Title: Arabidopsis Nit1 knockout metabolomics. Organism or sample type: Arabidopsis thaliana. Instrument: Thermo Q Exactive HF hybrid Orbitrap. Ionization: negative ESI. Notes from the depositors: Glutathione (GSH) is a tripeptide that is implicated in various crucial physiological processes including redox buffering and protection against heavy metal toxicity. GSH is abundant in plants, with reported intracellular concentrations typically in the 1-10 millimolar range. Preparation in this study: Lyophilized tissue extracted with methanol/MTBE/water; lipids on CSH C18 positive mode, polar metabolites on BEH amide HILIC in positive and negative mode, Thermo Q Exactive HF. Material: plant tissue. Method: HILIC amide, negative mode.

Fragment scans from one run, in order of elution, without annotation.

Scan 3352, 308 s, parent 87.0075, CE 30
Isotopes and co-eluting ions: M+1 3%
mz | 50.547 | 53.868 | 65.929 | 67.959 | 87.008
height | 31 | 30 | 30 | 33 | 999

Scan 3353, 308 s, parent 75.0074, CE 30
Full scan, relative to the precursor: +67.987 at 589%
mz | 50.792 | 75.007
height | 108 | 999

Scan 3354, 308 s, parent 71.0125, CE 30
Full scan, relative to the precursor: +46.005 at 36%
mz | 53.002 | 68.997 | 71.013
height | 109 | 33 | 999

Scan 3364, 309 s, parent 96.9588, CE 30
mz | 78.958 | 79.956 | 96.959
height | 30 | 62 | 999

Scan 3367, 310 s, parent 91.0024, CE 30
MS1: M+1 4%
mz | 50.888 | 52.073 | 52.210 | 52.480 | 54.462 | 76.404 | 80.551 | 85.256
height | 803 | 975 | 901 | 941 | 897 | 999 | 910 | 994

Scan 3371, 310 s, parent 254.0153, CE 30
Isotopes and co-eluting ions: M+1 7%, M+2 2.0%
mz | 61.987
height | 999

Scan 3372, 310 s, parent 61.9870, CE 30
mz | 61.987
height | 999

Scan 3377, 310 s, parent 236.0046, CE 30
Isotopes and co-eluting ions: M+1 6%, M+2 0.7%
mz | 61.987 | 142.998 | 173.008
height | 999 | 105 | 14

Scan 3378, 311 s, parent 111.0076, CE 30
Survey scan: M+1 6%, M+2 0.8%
mz | 55.018 | 83.013 | 111.008
height | 241 | 999 | 214

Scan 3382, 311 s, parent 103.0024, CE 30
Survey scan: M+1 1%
mz | 52.619 | 54.738 | 59.013 | 61.238 | 76.049 | 103.003
height | 14 | 15 | 999 | 13 | 13 | 28

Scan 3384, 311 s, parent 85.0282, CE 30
mz | 55.018 | 57.033 | 70.870 | 85.029
height | 999 | 388 | 216 | 349

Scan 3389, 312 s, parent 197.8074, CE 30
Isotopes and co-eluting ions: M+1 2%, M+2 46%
mz | 61.987 | 160.841 | 162.838 | 197.807
height | 9 | 281 | 834 | 999

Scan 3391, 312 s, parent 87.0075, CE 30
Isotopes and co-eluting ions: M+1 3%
mz | 50.523 | 52.872 | 57.967 | 59.012 | 59.803 | 65.649 | 77.834 | 87.008
height | 27 | 28 | 30 | 29 | 29 | 26 | 29 | 999

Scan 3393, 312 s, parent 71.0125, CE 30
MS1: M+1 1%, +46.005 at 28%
mz | 53.002 | 68.997 | 71.013
height | 128 | 42 | 999

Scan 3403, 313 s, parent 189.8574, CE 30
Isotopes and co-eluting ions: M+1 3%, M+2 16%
mz | 61.987 | 84.016 | 117.018 | 143.864 | 146.061 | 161.875 | 189.857
height | 167 | 11 | 11 | 999 | 10 | 484 | 148

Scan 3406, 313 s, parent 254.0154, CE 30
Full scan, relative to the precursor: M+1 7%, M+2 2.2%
mz | 61.987
height | 999

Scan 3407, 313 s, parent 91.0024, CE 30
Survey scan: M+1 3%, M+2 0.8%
mz | 54.788 | 69.410 | 70.301 | 77.036
height | 786 | 999 | 860 | 872

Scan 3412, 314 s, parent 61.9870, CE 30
mz | 61.987
height | 999

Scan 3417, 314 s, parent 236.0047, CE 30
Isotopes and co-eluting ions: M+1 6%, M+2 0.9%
mz | 61.987 | 142.998 | 173.008
height | 999 | 109 | 12

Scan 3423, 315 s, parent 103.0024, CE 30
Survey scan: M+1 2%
mz | 59.013 | 89.773 | 103.002
height | 999 | 17 | 31

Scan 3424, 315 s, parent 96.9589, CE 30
mz | 78.958 | 79.956 | 96.959
height | 16 | 49 | 999

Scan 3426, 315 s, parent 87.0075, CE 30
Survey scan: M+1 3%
mz | 59.012 | 65.676 | 68.705 | 72.992 | 75.823 | 76.243 | 87.007
height | 74 | 35 | 40 | 47 | 36 | 42 | 999

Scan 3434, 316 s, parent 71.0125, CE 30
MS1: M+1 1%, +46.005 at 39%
mz | 53.002 | 68.997 | 71.013
height | 127 | 38 | 999

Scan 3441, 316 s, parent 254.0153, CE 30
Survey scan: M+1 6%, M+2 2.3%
mz | 61.987
height | 999

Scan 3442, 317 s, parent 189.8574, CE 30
mz | 61.987 | 143.864 | 161.875 | 189.858
height | 152 | 999 | 482 | 128

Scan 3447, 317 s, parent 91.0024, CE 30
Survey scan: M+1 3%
mz | 54.300 | 59.342 | 63.761 | 86.383
height | 999 | 964 | 999 | 984

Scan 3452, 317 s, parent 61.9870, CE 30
mz | 61.987
height | 999

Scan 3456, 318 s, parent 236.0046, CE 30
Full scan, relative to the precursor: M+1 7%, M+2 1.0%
mz | 61.987 | 142.998 | 173.008
height | 999 | 107 | 14

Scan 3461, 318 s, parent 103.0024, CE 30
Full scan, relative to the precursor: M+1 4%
mz | 54.942 | 59.013 | 90.104 | 103.003
height | 18 | 999 | 21 | 32

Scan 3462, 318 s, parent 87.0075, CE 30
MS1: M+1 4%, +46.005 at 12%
mz | 62.910 | 70.042 | 72.992 | 81.989 | 87.008
height | 55 | 57 | 62 | 53 | 999

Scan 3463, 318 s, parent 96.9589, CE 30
mz | 78.958 | 79.956 | 96.959
height | 51 | 67 | 999

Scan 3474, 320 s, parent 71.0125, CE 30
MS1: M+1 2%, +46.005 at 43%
mz | 53.002 | 64.092 | 68.997 | 71.013
height | 113 | 7 | 35 | 999

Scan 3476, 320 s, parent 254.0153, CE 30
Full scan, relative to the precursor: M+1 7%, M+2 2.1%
mz | 61.987
height | 999

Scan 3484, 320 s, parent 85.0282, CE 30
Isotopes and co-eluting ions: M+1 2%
mz | 53.411 | 55.018 | 85.028
height | 509 | 999 | 624

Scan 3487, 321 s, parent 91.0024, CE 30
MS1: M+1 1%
mz | 59.943 | 65.670 | 79.226
height | 778 | 804 | 999

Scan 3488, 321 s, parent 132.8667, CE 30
mz | 71.012 | 72.992 | 115.003 | 132.867
height | 21 | 10 | 13 | 999

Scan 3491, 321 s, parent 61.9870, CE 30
mz | 61.987
height | 999

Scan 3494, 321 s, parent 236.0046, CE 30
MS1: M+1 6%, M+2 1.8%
mz | 61.987 | 142.998 | 173.009
height | 999 | 95 | 12

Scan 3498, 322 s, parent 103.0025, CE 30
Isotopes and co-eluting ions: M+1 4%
mz | 59.013 | 74.489 | 83.403
height | 999 | 22 | 22

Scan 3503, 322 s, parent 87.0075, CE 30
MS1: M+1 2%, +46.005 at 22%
mz | 54.788 | 58.724 | 70.650 | 87.007
height | 65 | 81 | 65 | 999

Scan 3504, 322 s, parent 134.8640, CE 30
mz | 134.864 | 134.894
height | 999 | 171

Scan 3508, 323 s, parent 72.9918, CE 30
mz | 54.291 | 61.893 | 64.567 | 68.777 | 72.992
height | 50 | 76 | 56 | 61 | 999

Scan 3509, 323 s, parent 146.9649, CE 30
mz | 57.033 | 59.013 | 61.987 | 85.028 | 101.023 | 102.947 | 103.039 | 140.004
height | 37 | 42 | 999 | 252 | 37 | 42 | 60 | 31

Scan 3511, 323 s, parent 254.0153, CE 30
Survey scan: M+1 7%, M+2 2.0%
mz | 61.987
height | 999

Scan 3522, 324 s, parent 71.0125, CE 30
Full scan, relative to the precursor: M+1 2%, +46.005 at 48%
mz | 53.002 | 68.997 | 71.013
height | 106 | 32 | 999

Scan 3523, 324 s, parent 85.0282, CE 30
mz | 55.018 | 57.033 | 65.267 | 78.740 | 85.028
height | 999 | 998 | 546 | 633 | 649

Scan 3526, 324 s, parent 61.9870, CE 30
mz | 61.987
height | 999

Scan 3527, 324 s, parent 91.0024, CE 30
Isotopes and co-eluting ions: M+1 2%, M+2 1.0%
mz | 50.406 | 53.047 | 58.686 | 58.765 | 60.341 | 87.904
height | 865 | 999 | 833 | 825 | 823 | 959

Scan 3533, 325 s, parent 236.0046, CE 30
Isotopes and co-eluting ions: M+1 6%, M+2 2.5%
mz | 61.987 | 142.998 | 173.009
height | 999 | 101 | 15

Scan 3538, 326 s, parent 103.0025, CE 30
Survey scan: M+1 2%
mz | 51.857 | 53.854 | 59.012
height | 27 | 25 | 999

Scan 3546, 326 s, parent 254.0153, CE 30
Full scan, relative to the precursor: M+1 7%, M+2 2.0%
mz | 61.987
height | 999

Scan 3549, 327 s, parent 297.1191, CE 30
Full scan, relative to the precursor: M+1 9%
mz | 251.115
height | 999

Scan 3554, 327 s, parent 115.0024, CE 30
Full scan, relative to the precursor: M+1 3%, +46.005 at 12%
mz | 50.069 | 57.716 | 71.013
height | 94 | 118 | 999

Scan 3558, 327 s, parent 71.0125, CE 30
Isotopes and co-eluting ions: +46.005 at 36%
mz | 53.002 | 54.558 | 56.949 | 68.997 | 71.013
height | 120 | 13 | 12 | 14 | 999

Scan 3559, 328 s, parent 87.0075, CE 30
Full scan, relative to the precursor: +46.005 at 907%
mz | 68.744 | 73.134 | 77.551 | 80.636 | 87.008
height | 117 | 111 | 108 | 105 | 999

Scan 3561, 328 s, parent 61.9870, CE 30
mz | 61.987
height | 999

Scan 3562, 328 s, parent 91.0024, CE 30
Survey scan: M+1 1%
mz | 58.671 | 62.425 | 78.432 | 87.331
height | 992 | 919 | 974 | 999

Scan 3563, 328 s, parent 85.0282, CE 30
mz | 52.913 | 53.778 | 55.018
height | 546 | 655 | 999

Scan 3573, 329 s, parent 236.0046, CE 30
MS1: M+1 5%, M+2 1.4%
mz | 61.987 | 142.997
height | 999 | 96

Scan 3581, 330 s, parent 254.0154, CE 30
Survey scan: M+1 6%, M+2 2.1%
mz | 61.987 | 214.992
height | 999 | 14
